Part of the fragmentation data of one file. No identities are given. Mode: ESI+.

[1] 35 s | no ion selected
717.8000 (100), 715.0000 (100), 712.8000 (100), 712.0000 (100), 710.7000 (100), 706.6000 (100), 703.8000 (100), 690.2000 (100), 685.0000 (100), 664.8000 (100)

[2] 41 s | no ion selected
647.0000 (100), 645.8000 (100)

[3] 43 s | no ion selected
705.4000 (11), 703.6000 (4), 702.7000 (4), 702.3000 (4), 701.2000 (4), 700.6000 (11), 700.3000 (4), 700.0000 (4), 699.8000 (7), 698.8000 (4), 698.4000 (4), 696.4000 (4), 689.6000 (4), 688.6000 (7), 688.2000 (4), 687.6000 (21), 687.4000 (25), 687.0000 (32), 686.6706 (39), 686.3364 (54), 686.0000 (43), 685.6827 (61), 685.3167 (75), 685.0000 (39), 684.6808 (100), 684.2778 (79), 684.0000 (57), 683.8000 (18)

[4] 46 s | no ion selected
658.2000 (100), 654.0000 (100)

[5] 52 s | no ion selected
532.0000 (100)

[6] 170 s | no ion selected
661.4000 (100)

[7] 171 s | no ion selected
732.2000 (100), 620.4000 (8)

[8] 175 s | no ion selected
941.2000 (100)

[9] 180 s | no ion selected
888.6000 (100)

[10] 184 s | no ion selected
880.2000 (100)

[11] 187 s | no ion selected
653.6000 (100)

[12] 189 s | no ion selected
929.0000 (50), 915.4000 (50), 913.6000 (50), 889.4000 (50), 834.4000 (50), 780.6000 (100), 773.2000 (50), 765.6000 (50), 757.4000 (50), 755.8000 (50), 745.4000 (50), 741.8000 (50), 709.4000 (50)

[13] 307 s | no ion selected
558.8000 (100)

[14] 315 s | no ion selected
808.8000 (100)

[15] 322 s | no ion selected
870.6000 (100)

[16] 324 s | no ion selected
625.0000 (100)

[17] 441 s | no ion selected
625.2000 (100)

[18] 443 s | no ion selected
617.8000 (100)

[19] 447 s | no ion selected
578.6000 (100)

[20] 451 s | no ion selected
948.6000 (100)

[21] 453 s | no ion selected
890.8000 (100)

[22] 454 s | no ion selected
881.6000 (100)

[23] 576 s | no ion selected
807.2000 (100)

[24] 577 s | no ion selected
636.2000 (100)

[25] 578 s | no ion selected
577.6000 (100)

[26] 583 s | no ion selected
803.0000 (100)

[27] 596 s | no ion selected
586.8000 (100)

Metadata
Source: Homo sapiens
MS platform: ABI Sciex 4000 QTrap
Dose: 50 uM
Setting: in vitro culture
Time: 24 hours
Treatment: BMS309403 (FABP4 inhibitor)
Material: cultured cells
Strain: MM.1S
Method: direct infusion, QTrap 4000, MPIS
Study: MM.1S Myeloma tumor cells and tumors made by subcutaneously injecting 1M Luc+/GFP+ MM.1S cells treated with 50 μM BMS309403 and Vehicle (PBS with a matched concentration of 5% DMSO)
Repository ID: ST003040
